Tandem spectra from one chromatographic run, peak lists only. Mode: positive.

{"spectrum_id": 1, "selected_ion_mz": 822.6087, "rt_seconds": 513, "peak_list": {"188.0563": 8, "236.1105": 57, "237.1150": 9, "275.0892": 9, "293.0982": 96, "293.1323": 100, "294.1010": 17, "294.1344": 22, "311.1080": 18, "332.1089": 7, "380.1644": 18, "398.1751": 13, "480.1449": 7, "506.1944": 7, "512.1698": 6, "530.1793": 10, "567.2111": 54, "568.2148": 16, "585.2217": 87, "586.2236": 23, "587.2162": 6, "603.2308": 14}}

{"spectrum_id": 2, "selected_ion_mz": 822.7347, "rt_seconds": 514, "peak_list": {"188.0549": 8, "236.1106": 50, "237.1143": 7, "275.0876": 5, "293.0977": 90, "293.1321": 100, "294.1022": 10, "294.1351": 11, "295.1288": 5, "311.1091": 17, "312.1100": 5, "380.1642": 11, "398.1749": 9, "506.1935": 4, "512.1726": 5, "530.1824": 8, "567.2098": 38, "568.2128": 14, "585.2211": 69, "586.2242": 24, "587.2208": 6, "603.2327": 8}}

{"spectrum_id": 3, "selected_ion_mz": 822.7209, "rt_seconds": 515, "peak_list": {"188.0564": 7, "236.1108": 57, "237.1139": 15, "293.0979": 90, "293.1318": 100, "294.1000": 12, "294.1348": 13, "311.1094": 23, "380.1629": 13, "398.1743": 19, "506.1938": 6, "512.1705": 7, "524.2062": 6, "530.1821": 10, "567.2109": 41, "568.2107": 14, "569.2152": 7, "585.2214": 73, "586.2237": 24, "587.2258": 9, "588.2241": 6, "603.2340": 9}}

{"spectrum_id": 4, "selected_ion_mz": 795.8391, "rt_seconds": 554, "peak_list": {"236.1110": 87, "237.1137": 21, "238.1100": 5, "265.1369": 4, "293.1322": 100, "294.1350": 25, "295.1299": 5, "380.1638": 21, "381.1676": 5, "398.1747": 22, "399.1756": 7, "400.1718": 4}}

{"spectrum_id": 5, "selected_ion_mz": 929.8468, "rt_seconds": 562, "peak_list": {"163.0614": 10, "193.1602": 10, "203.1784": 8, "205.1944": 8, "221.1909": 14, "233.1882": 8, "247.2072": 14, "271.2415": 7, "315.2683": 10, "339.0899": 7, "405.3505": 12, "423.3612": 100, "424.3662": 19, "441.3717": 83, "442.3759": 37, "443.3812": 8, "581.3713": 7, "599.3933": 15, "600.3999": 11, "617.4037": 8, "618.3987": 7, "687.3806": 7}}

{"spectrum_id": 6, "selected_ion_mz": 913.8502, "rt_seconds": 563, "peak_list": {"217.1933": 8, "219.1750": 4, "221.1893": 5, "247.2068": 5, "287.0757": 7, "305.0866": 9, "309.0823": 5, "315.2677": 8, "383.3291": 11, "405.3504": 10, "406.3553": 5, "423.3618": 79, "424.3662": 29, "425.3705": 6, "441.3718": 100, "442.3752": 31, "443.3755": 8, "581.3843": 10, "599.3923": 16, "600.4006": 6, "770.4133": 4, "781.4697": 5}}

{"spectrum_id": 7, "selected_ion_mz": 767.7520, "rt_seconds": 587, "peak_list": {"191.1805": 7, "203.1794": 12, "217.1960": 11, "221.1909": 10, "233.1899": 9, "236.1107": 8, "247.2062": 7, "273.0592": 10, "275.2384": 7, "293.1297": 8, "315.2678": 9, "365.3191": 7, "382.1805": 15, "383.3294": 18, "405.3504": 16, "423.3616": 83, "424.3639": 33, "425.3693": 7, "441.3718": 100, "442.3761": 26, "581.3812": 9, "599.3935": 14}}

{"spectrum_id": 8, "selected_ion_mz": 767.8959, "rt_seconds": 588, "peak_list": {"201.1643": 9, "203.1799": 9, "217.1962": 10, "219.1732": 10, "221.1902": 15, "229.1958": 6, "233.1893": 8, "243.2113": 5, "247.2057": 9, "273.0596": 6, "309.0818": 6, "382.1792": 9, "383.3303": 6, "405.3510": 15, "411.3629": 7, "423.3615": 99, "424.3647": 32, "425.3699": 7, "441.3719": 100, "442.3758": 35, "443.3780": 6, "599.3928": 11}}

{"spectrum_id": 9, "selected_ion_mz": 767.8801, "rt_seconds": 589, "peak_list": {"195.1730": 6, "203.1796": 10, "205.1588": 7, "207.1720": 7, "217.1967": 12, "219.1731": 6, "221.1901": 12, "233.1904": 12, "236.1111": 6, "247.2057": 10, "273.0625": 6, "315.2658": 9, "383.3318": 7, "405.3513": 15, "411.3589": 6, "423.3618": 100, "424.3648": 42, "425.3684": 6, "441.3725": 86, "442.3757": 32, "443.3794": 6, "599.3923": 14}}

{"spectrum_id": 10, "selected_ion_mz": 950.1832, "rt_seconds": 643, "peak_list": {"165.1276": 20, "193.1599": 12, "205.1591": 16, "207.1032": 13, "211.1689": 56, "219.1755": 11, "225.1117": 18, "227.1443": 11, "269.1535": 12, "287.1642": 24, "359.2238": 11, "371.2226": 11, "399.2518": 13, "421.2731": 12, "439.2833": 36, "440.2859": 11, "455.2789": 10, "457.2943": 100, "458.2967": 32, "913.5793": 19, "931.5950": 29, "932.5914": 14}}

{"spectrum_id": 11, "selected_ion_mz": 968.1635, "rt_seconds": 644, "peak_list": {"165.1275": 21, "205.1599": 16, "211.1697": 42, "212.1715": 15, "213.1635": 18, "215.1781": 18, "223.1713": 16, "225.1125": 18, "287.1638": 18, "305.1748": 18, "399.2527": 28, "439.2844": 56, "440.2858": 18, "457.2943": 100, "458.2978": 27, "475.3049": 25, "873.5479": 19, "913.5816": 21, "931.5933": 41, "932.5940": 26, "949.6038": 35, "950.6051": 18}}

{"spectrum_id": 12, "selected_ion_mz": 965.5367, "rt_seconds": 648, "peak_list": {"224.1279": 3, "332.2207": 3, "350.2313": 2, "360.2160": 4, "368.2933": 3, "378.2278": 4, "394.3089": 3, "420.2897": 3, "438.2990": 13, "439.3016": 5, "456.3105": 62, "457.3138": 20, "458.3163": 3, "474.3215": 100, "475.3246": 28, "476.3260": 6}}

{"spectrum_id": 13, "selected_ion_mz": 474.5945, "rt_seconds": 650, "peak_list": {"185.1324": 9, "187.1482": 9, "199.1478": 9, "206.1177": 10, "209.1325": 9, "224.1273": 18, "304.1907": 10, "314.2101": 10, "332.2221": 37, "333.2246": 10, "342.2057": 19, "360.2161": 48, "361.2192": 11, "368.2948": 34, "369.2974": 11, "378.2269": 12, "394.3101": 30, "420.2891": 14, "438.2998": 59, "439.3015": 23, "456.3102": 100, "457.3139": 36}}

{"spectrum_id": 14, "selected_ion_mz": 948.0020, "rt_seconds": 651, "peak_list": {"287.1670": 7, "332.2210": 6, "360.2145": 5, "369.2983": 5, "394.3115": 5, "420.2864": 7, "438.2990": 15, "440.2913": 4, "456.3096": 36, "457.3136": 24, "474.3211": 100, "475.3243": 33, "476.3286": 6}}

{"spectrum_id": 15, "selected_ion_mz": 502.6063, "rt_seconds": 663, "peak_list": {"160.0978": 100, "161.1013": 12, "172.0969": 10, "177.1649": 12, "187.1493": 10, "199.1479": 10, "202.1070": 24, "350.2341": 11, "360.2553": 10, "378.2634": 65, "379.2674": 15, "388.2463": 17, "406.2586": 32, "407.2621": 13, "484.3418": 24, "485.3409": 11}}

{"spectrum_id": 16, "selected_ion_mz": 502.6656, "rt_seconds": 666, "peak_list": {"160.0974": 100, "161.1004": 11, "172.0974": 4, "197.1327": 4, "201.1643": 6, "202.1078": 19, "203.1092": 5, "207.1022": 6, "225.1653": 5, "233.1528": 6, "270.1709": 13, "336.2159": 6, "343.1924": 4, "350.2343": 7, "361.2513": 4, "378.2640": 48, "379.2658": 13, "388.2472": 5, "406.2574": 45, "407.2610": 13, "484.3405": 18, "485.3435": 7}}

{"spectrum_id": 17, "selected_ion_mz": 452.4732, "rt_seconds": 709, "peak_list": {"216.0620": 4, "237.2211": 3, "280.2633": 20, "281.2654": 7, "311.2585": 100, "312.2612": 32, "313.2640": 4}}

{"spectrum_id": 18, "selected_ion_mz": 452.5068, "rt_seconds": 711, "peak_list": {"237.2207": 3, "280.2638": 13, "281.2673": 3, "311.2584": 100, "312.2616": 23, "313.2634": 3}}

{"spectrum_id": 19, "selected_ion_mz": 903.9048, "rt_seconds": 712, "peak_list": {"237.2195": 4, "280.2635": 6, "311.2574": 67, "312.2606": 18, "391.2244": 10, "434.2657": 36, "435.2697": 6, "452.2764": 100, "453.2794": 28, "454.2824": 4}}

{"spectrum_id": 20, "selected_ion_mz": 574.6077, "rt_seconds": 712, "peak_list": {"164.0700": 8, "182.0812": 13, "198.0772": 7, "210.0744": 9, "216.0876": 17, "228.0868": 100, "229.0894": 6, "234.0985": 7, "244.0833": 8, "256.0825": 8, "258.0975": 28, "284.1132": 12, "297.1184": 9, "324.1448": 10, "325.1491": 6, "432.2412": 8, "452.2760": 6, "460.2315": 16, "461.2352": 8, "538.3139": 13, "556.3242": 28, "557.3282": 13}}

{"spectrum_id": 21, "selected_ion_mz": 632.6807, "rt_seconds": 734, "peak_list": {"222.0954": 11, "250.1259": 100, "251.1284": 13, "252.1210": 5, "276.1404": 5, "278.1210": 34, "279.1235": 5, "396.1981": 11, "414.2098": 5, "424.1924": 10, "425.1960": 5, "442.2024": 15, "460.2128": 19, "542.3072": 7, "560.3191": 12, "561.3245": 4, "578.3281": 14, "580.3336": 5, "596.3378": 22, "597.3406": 11, "614.3494": 22, "615.3503": 5}}

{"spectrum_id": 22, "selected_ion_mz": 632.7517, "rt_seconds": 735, "peak_list": {"222.0951": 13, "250.1261": 100, "251.1291": 17, "278.1203": 28, "279.1240": 6, "296.1300": 6, "354.1909": 5, "396.1987": 9, "414.2091": 8, "424.1924": 13, "442.2043": 20, "443.2077": 5, "460.2155": 16, "461.2156": 8, "560.3162": 8, "561.3205": 5, "578.3304": 16, "579.3302": 5, "596.3392": 22, "597.3426": 12, "614.3481": 14, "615.3512": 8}}

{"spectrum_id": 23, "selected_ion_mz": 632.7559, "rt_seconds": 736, "peak_list": {"222.0951": 12, "250.1263": 100, "251.1289": 21, "252.1203": 6, "276.1415": 6, "278.1207": 37, "279.1239": 9, "320.1305": 6, "354.1883": 7, "396.1985": 16, "414.2083": 7, "424.1940": 14, "442.2036": 30, "460.2134": 22, "478.2239": 8, "542.3067": 6, "560.3168": 13, "578.3257": 16, "596.3383": 39, "597.3413": 13, "614.3500": 18, "615.3510": 9}}

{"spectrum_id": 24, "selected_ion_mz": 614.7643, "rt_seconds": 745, "peak_list": {"250.1260": 100, "251.1298": 17, "252.1227": 11, "266.1196": 16, "278.1207": 24, "279.1226": 8, "296.1307": 12, "354.1879": 17, "372.1985": 16, "396.1973": 11, "414.2080": 9, "424.1913": 14, "430.2058": 10, "442.2025": 19, "460.2130": 19, "478.2896": 21, "479.2984": 10, "560.3209": 13, "578.3284": 25, "579.3312": 15, "596.3355": 26, "597.3412": 17}}

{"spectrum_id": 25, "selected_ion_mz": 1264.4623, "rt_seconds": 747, "peak_list": {"250.1253": 3, "278.1212": 3, "460.2124": 3, "560.3176": 3, "578.3289": 9, "579.3320": 3, "596.3397": 63, "597.3425": 27, "598.3416": 9, "614.3502": 100, "615.3533": 39, "616.3531": 11, "617.3528": 2}}

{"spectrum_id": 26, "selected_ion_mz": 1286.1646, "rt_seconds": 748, "peak_list": {"596.3386": 8, "597.3440": 4, "614.3501": 10, "615.3537": 5, "654.3418": 100, "655.3451": 44, "656.3460": 14, "657.3477": 4}}

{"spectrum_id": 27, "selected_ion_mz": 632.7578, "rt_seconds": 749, "peak_list": {"250.1266": 100, "251.1291": 15, "266.1205": 6, "268.1364": 6, "278.1206": 25, "279.1233": 4, "296.1311": 4, "354.1881": 13, "372.1988": 13, "396.1989": 7, "414.2083": 8, "424.1927": 5, "442.2031": 12, "460.2146": 20, "461.2168": 5, "560.3177": 7, "578.3288": 21, "579.3315": 8, "596.3398": 39, "597.3423": 13, "614.3502": 33, "615.3536": 13}}

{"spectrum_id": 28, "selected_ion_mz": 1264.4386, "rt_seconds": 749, "peak_list": {"250.1263": 9, "251.1269": 3, "278.1219": 5, "354.1878": 5, "372.1983": 3, "396.1983": 4, "398.2003": 3, "402.2096": 4, "414.2082": 4, "442.2045": 5, "460.2139": 6, "560.3178": 5, "578.3281": 17, "579.3312": 8, "580.3305": 3, "596.3384": 97, "597.3419": 36, "598.3423": 11, "614.3501": 100, "615.3523": 52, "616.3522": 14, "617.3564": 4}}

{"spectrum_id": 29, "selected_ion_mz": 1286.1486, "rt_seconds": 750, "peak_list": {"614.3500": 13, "615.3520": 6, "654.3419": 100, "655.3450": 50, "656.3455": 17, "657.3434": 5}}

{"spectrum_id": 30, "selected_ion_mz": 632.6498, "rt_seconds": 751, "peak_list": {"250.1258": 100, "251.1293": 11, "252.1220": 10, "266.1218": 13, "278.1213": 25, "279.1235": 9, "296.1291": 6, "354.1906": 11, "372.1979": 13, "384.1974": 6, "396.1959": 7, "414.2084": 9, "442.2030": 12, "460.2153": 18, "461.2166": 6, "560.3176": 11, "578.3278": 26, "596.3381": 39, "597.3426": 16, "598.3409": 8, "614.3503": 33, "615.3519": 17}}

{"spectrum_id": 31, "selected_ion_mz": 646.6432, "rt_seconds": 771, "peak_list": {"250.1261": 100, "251.1286": 20, "268.1360": 7, "278.1205": 23, "368.2058": 10, "372.1987": 8, "386.2155": 17, "398.2146": 9, "410.2120": 11, "414.2088": 7, "428.2238": 9, "456.2197": 11, "474.2295": 17, "475.2337": 8, "574.3351": 10, "575.3350": 7, "592.3438": 25, "593.3486": 15, "610.3547": 46, "611.3578": 13, "628.3651": 25, "629.3688": 10}}

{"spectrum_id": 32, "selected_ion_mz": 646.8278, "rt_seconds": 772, "peak_list": {"250.1263": 100, "251.1279": 20, "266.1199": 12, "268.1364": 9, "278.1201": 15, "368.2053": 15, "386.2145": 16, "396.1987": 7, "410.2132": 16, "428.2245": 10, "456.2204": 17, "474.2299": 25, "486.2657": 7, "574.3322": 8, "592.3441": 25, "593.3478": 14, "594.3475": 7, "610.3550": 41, "611.3572": 20, "612.3526": 6, "628.3653": 32, "629.3683": 15}}

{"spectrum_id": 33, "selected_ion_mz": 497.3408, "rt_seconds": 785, "peak_list": {"184.0734": 100, "185.0773": 11, "258.1103": 17, "313.2732": 13, "314.2744": 7, "401.1918": 16, "478.3277": 21, "479.3326": 5, "497.3418": 23}}

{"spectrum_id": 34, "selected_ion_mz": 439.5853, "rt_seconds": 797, "peak_list": {"173.1324": 58, "183.1171": 44, "185.1326": 68, "187.1482": 59, "195.1161": 55, "197.1327": 66, "199.1474": 54, "201.1638": 42, "207.1158": 55, "209.1322": 56, "211.1480": 97, "213.1632": 75, "223.1489": 61, "225.1622": 44, "239.1794": 54, "249.1640": 72, "251.1794": 53, "263.1785": 40, "293.2243": 71, "315.1959": 49, "353.2101": 100, "421.2734": 70}}

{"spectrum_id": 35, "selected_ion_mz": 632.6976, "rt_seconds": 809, "peak_list": {"250.1258": 100, "251.1291": 18, "252.1231": 4, "266.1208": 6, "268.1361": 23, "269.1395": 4, "278.1212": 19, "279.1224": 6, "296.1308": 4, "372.1970": 5, "442.2036": 25, "443.2075": 7, "460.2138": 38, "461.2182": 11, "560.3180": 5, "578.3282": 12, "579.3297": 6, "596.3384": 47, "597.3417": 25, "598.3419": 5, "614.3499": 27, "615.3543": 10}}

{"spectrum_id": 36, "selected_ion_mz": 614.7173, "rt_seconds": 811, "peak_list": {"165.1268": 4, "250.1257": 100, "251.1295": 15, "252.1230": 6, "266.1213": 7, "268.1360": 35, "269.1397": 4, "278.1206": 23, "279.1228": 6, "283.2076": 5, "372.1972": 7, "430.2013": 5, "442.2040": 26, "443.2077": 8, "460.2139": 45, "461.2170": 19, "560.3165": 5, "578.3296": 15, "579.3303": 8, "596.3391": 80, "597.3432": 30, "598.3427": 10}}

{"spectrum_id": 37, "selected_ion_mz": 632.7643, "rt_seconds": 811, "peak_list": {"250.1262": 100, "251.1290": 16, "252.1219": 5, "266.1203": 6, "268.1364": 23, "269.1392": 4, "278.1208": 21, "296.1312": 5, "372.1986": 5, "414.2084": 4, "442.2041": 21, "443.2064": 7, "460.2146": 40, "461.2173": 12, "560.3170": 4, "578.3280": 12, "579.3317": 4, "596.3394": 50, "597.3423": 21, "598.3423": 6, "614.3492": 23, "615.3533": 10}}

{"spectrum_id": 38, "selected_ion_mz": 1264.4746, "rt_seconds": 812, "peak_list": {"250.1251": 2, "460.2139": 4, "578.3285": 3, "596.3398": 44, "597.3422": 14, "598.3427": 5, "614.3505": 100, "615.3527": 37, "616.3528": 12, "617.3548": 3}}

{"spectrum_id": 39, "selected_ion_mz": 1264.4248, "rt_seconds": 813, "peak_list": {"250.1249": 3, "460.2144": 5, "578.3287": 3, "596.3389": 38, "597.3410": 13, "598.3420": 4, "614.3499": 100, "615.3524": 37, "616.3530": 13, "617.3545": 4, "632.3600": 5, "633.3639": 3}}

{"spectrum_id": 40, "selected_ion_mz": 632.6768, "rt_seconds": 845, "peak_list": {"189.1295": 9, "248.1082": 8, "250.1256": 100, "251.1290": 23, "266.1207": 15, "267.1259": 10, "268.1352": 19, "278.1211": 26, "293.1918": 9, "354.1886": 14, "372.1971": 19, "430.2029": 13, "442.2042": 15, "460.2155": 18, "495.4741": 13, "542.3068": 9, "560.3177": 14, "561.3205": 10, "578.3292": 30, "579.3325": 16, "596.3393": 51, "597.3417": 28}}

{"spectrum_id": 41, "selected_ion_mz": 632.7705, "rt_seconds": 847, "peak_list": {"250.1263": 100, "251.1291": 16, "266.1211": 18, "267.1271": 8, "268.1357": 12, "278.1206": 29, "296.1320": 10, "354.1881": 17, "372.1982": 23, "384.1982": 8, "400.1939": 9, "402.2087": 9, "430.2031": 14, "442.2029": 11, "460.2135": 15, "542.3068": 8, "560.3175": 17, "578.3287": 47, "579.3308": 20, "596.3383": 74, "597.3418": 29, "598.3415": 10}}

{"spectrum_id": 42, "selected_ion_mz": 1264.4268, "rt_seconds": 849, "peak_list": {"560.3181": 4, "561.3212": 4, "578.3283": 18, "579.3299": 6, "580.3267": 3, "596.3391": 100, "597.3416": 43, "598.3421": 14, "599.3419": 3, "614.3499": 67, "615.3531": 34, "616.3528": 11, "632.3561": 4, "633.3617": 6, "637.5273": 3}}

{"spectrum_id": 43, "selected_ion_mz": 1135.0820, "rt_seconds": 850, "peak_list": {"250.1266": 4, "278.1209": 4, "293.1883": 3, "372.2018": 3, "418.2056": 2, "495.4745": 4, "560.3187": 5, "578.3276": 14, "579.3280": 5, "580.3281": 3, "596.3388": 100, "597.3424": 34, "598.3409": 13, "614.3496": 64, "615.3536": 23, "616.3506": 4, "617.3603": 3, "632.3599": 22, "633.3640": 9, "634.3640": 3, "636.4883": 3, "971.1539": 3}}

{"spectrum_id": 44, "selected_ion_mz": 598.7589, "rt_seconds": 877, "peak_list": {"165.1284": 7, "250.1259": 100, "251.1267": 10, "266.1198": 16, "267.1281": 12, "268.1367": 31, "269.1397": 7, "278.1197": 23, "296.1346": 10, "358.1808": 7, "372.1969": 8, "373.1970": 6, "398.2128": 6, "426.2081": 39, "427.2126": 11, "444.2194": 67, "445.2214": 22, "562.3300": 7, "580.3437": 32, "581.3476": 13}}

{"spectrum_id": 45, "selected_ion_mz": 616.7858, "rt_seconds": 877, "peak_list": {"250.1260": 93, "251.1288": 16, "252.1229": 5, "266.1203": 13, "267.1275": 5, "268.1364": 27, "278.1208": 20, "296.1312": 10, "358.1823": 5, "372.1979": 10, "398.2134": 8, "426.2085": 42, "427.2118": 10, "444.2198": 100, "445.2219": 27, "446.2201": 8, "562.3333": 8, "580.3439": 24, "581.3475": 10, "598.3547": 69, "599.3568": 32, "600.3575": 11}}

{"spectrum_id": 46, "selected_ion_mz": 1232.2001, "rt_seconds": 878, "peak_list": {"250.1281": 3, "444.2186": 16, "445.2207": 6, "462.2285": 3, "562.3281": 4, "563.3353": 3, "580.3423": 16, "581.3464": 4, "582.3496": 4, "598.3549": 100, "599.3573": 44, "600.3547": 12, "601.3566": 6, "638.3417": 2}}

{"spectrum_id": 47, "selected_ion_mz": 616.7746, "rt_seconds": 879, "peak_list": {"250.1260": 78, "251.1286": 13, "252.1219": 6, "266.1201": 8, "268.1357": 30, "278.1199": 16, "296.1323": 5, "358.1834": 6, "372.1984": 11, "408.1977": 6, "426.2085": 32, "427.2125": 15, "444.2191": 100, "445.2225": 25, "446.2208": 10, "562.3318": 9, "563.3346": 5, "580.3431": 20, "581.3463": 11, "598.3542": 75, "599.3576": 31, "600.3564": 12}}

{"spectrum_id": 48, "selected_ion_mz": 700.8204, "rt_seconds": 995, "peak_list": {"279.2664": 5, "306.2766": 9, "339.3253": 7, "540.5124": 9, "558.5188": 7, "559.5068": 100, "560.5115": 35, "561.5112": 12, "634.5159": 6, "636.5280": 13, "640.0801": 7, "660.5262": 16, "661.5347": 6}}

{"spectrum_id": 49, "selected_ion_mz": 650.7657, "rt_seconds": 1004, "peak_list": {"211.2424": 4, "225.2192": 4, "257.2468": 4, "267.2667": 3, "268.2621": 8, "283.2617": 4, "285.2791": 5, "310.1668": 4, "311.1670": 3, "313.1668": 19, "314.1689": 4, "315.1595": 5, "331.1777": 3, "339.2865": 2, "354.1939": 4, "383.2529": 6, "426.2954": 3, "495.4749": 2, "496.4738": 3, "509.4911": 100, "510.4941": 41, "511.4984": 8}}

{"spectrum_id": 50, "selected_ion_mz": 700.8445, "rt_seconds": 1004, "peak_list": {"261.2588": 5, "279.2660": 5, "306.2784": 13, "334.3116": 6, "438.2906": 4, "471.9915": 6, "509.4913": 11, "510.4888": 11, "558.5240": 7, "559.5061": 100, "560.5103": 51, "561.5146": 11, "562.5170": 5}}

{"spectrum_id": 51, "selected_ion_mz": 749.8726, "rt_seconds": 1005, "peak_list": {"257.2458": 13, "459.2731": 20, "460.2746": 18, "461.2779": 13, "588.4976": 11, "588.5327": 14, "599.4766": 100, "600.4794": 56, "601.4881": 43, "602.4955": 12, "605.5645": 11, "630.3814": 11, "634.6600": 12, "636.5345": 18, "650.5092": 20, "651.5124": 14, "660.5309": 78, "661.5322": 22, "729.5482": 19, "730.5534": 15}}

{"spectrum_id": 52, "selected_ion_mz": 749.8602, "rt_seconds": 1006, "peak_list": {"459.2720": 32, "460.2710": 18, "559.5040": 18, "570.5200": 23, "588.4913": 21, "588.5303": 16, "590.5168": 18, "597.4132": 17, "599.4774": 100, "600.4785": 54, "601.4924": 18, "602.4963": 16, "635.5150": 17, "636.5314": 32, "650.5079": 42, "651.5026": 16, "660.5308": 54, "661.5314": 23, "662.5364": 21, "718.5021": 15}}

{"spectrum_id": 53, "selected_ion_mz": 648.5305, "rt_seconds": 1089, "peak_list": {"268.2628": 9, "269.2830": 10, "279.2654": 5, "285.2784": 9, "383.2546": 8, "509.4921": 100, "510.4925": 32, "605.4903": 12, "606.4867": 6, "622.5148": 29, "623.5194": 12, "648.5319": 5}}

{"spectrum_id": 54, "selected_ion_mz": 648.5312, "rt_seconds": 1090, "peak_list": {"268.2636": 12, "269.2816": 11, "285.2810": 5, "391.2855": 5, "395.2588": 7, "509.4917": 100, "510.4952": 34, "602.4600": 7, "605.4907": 16, "622.5156": 36, "623.5151": 9, "648.5316": 8}}

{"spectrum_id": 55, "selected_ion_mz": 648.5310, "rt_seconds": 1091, "peak_list": {"268.2635": 7, "269.2837": 7, "279.2687": 5, "383.2503": 10, "391.2837": 8, "395.2522": 7, "495.4765": 5, "509.4911": 100, "510.4955": 26, "511.5014": 4, "602.4681": 4, "605.4885": 11, "606.4901": 7, "622.5157": 20, "623.5202": 11, "648.5299": 8}}

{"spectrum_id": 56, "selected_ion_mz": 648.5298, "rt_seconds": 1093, "peak_list": {"268.2640": 11, "269.2840": 14, "279.2692": 11, "285.2785": 7, "297.2775": 5, "383.2551": 6, "391.2840": 14, "413.2672": 6, "509.4924": 100, "510.4948": 39, "511.4971": 6, "602.4613": 7, "605.4875": 30, "606.4874": 12, "622.5165": 50, "623.5215": 18, "636.5294": 8, "645.5037": 6, "648.5322": 9}}

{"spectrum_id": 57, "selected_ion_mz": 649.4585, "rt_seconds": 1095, "peak_list": {"211.2427": 7, "269.2865": 13, "279.2682": 8, "383.2524": 8, "395.2549": 6, "509.4918": 100, "510.4944": 40, "511.4909": 9, "605.4889": 22, "606.4915": 12, "622.5165": 34, "623.5175": 16, "624.5219": 7}}

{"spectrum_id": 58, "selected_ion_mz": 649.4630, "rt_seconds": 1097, "peak_list": {"268.2641": 6, "269.2821": 12, "270.2875": 4, "279.2677": 8, "285.2802": 6, "383.2536": 5, "384.2566": 4, "509.4919": 100, "510.4940": 29, "511.5038": 6, "605.4880": 20, "606.4932": 12, "622.5164": 42, "623.5197": 18, "636.5330": 5, "637.5374": 6}}

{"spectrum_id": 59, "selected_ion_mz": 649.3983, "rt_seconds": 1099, "peak_list": {"268.2611": 6, "269.2842": 14, "270.2871": 5, "279.2668": 7, "280.2719": 5, "285.2789": 6, "292.2195": 7, "297.2827": 5, "509.4914": 100, "510.4960": 27, "605.4871": 22, "606.4926": 7, "607.4958": 6, "622.5148": 20, "623.5237": 10}}

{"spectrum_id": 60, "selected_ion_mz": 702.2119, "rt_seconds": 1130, "peak_list": {"223.0634": 30, "266.9993": 14, "281.0511": 42, "304.2991": 22, "305.3004": 15, "306.2776": 10, "334.3114": 21, "341.0180": 26, "355.0692": 100, "356.0700": 34, "357.0668": 18, "371.1005": 32, "372.1018": 10, "429.0884": 27, "542.5297": 26, "543.5317": 19, "559.5079": 45, "560.5383": 43, "561.5398": 24, "562.5420": 10, "622.5154": 33, "623.5203": 17}}

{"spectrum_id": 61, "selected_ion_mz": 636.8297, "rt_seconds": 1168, "peak_list": {"211.2438": 7, "241.2528": 7, "269.2846": 100, "270.2881": 16, "285.2797": 20, "286.2815": 10, "337.2728": 14, "338.2701": 6, "383.2551": 23, "384.2576": 8, "495.5110": 13, "593.4894": 69, "594.4923": 23, "595.5010": 6, "622.5162": 10, "623.5237": 7}}

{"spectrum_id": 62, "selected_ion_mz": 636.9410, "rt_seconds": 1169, "peak_list": {"155.1811": 5, "173.0215": 9, "180.0420": 8, "211.2440": 14, "212.2486": 7, "241.2545": 5, "269.2844": 100, "270.2874": 24, "285.2797": 40, "286.2820": 8, "337.2729": 13, "338.2774": 8, "339.2905": 6, "365.2446": 8, "383.2553": 28, "495.5133": 15, "496.5139": 6, "593.4888": 68, "594.4927": 24, "595.4968": 6, "600.5065": 6, "622.5166": 12}}

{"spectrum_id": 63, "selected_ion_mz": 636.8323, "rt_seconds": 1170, "peak_list": {"180.0430": 5, "211.2420": 8, "212.2470": 5, "227.2385": 7, "267.2672": 5, "269.2835": 100, "270.2874": 22, "271.2903": 7, "285.2778": 40, "286.2815": 7, "335.2611": 6, "337.2734": 20, "338.2768": 7, "365.2425": 12, "383.2551": 29, "495.5124": 9, "496.5102": 5, "507.3980": 6, "593.4891": 66, "594.4921": 20, "595.4935": 5, "622.5198": 9}}

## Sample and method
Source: Sorangium cellulosum
Acquired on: maXis 4G
Sample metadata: method: SPL-MS2; medium: M medium; extract: culture extract; strain: So ceGT47
Project: Sorangium cellulosum So ce38 and So ceGT47, various media, auto-MS2 and SPL-MS2
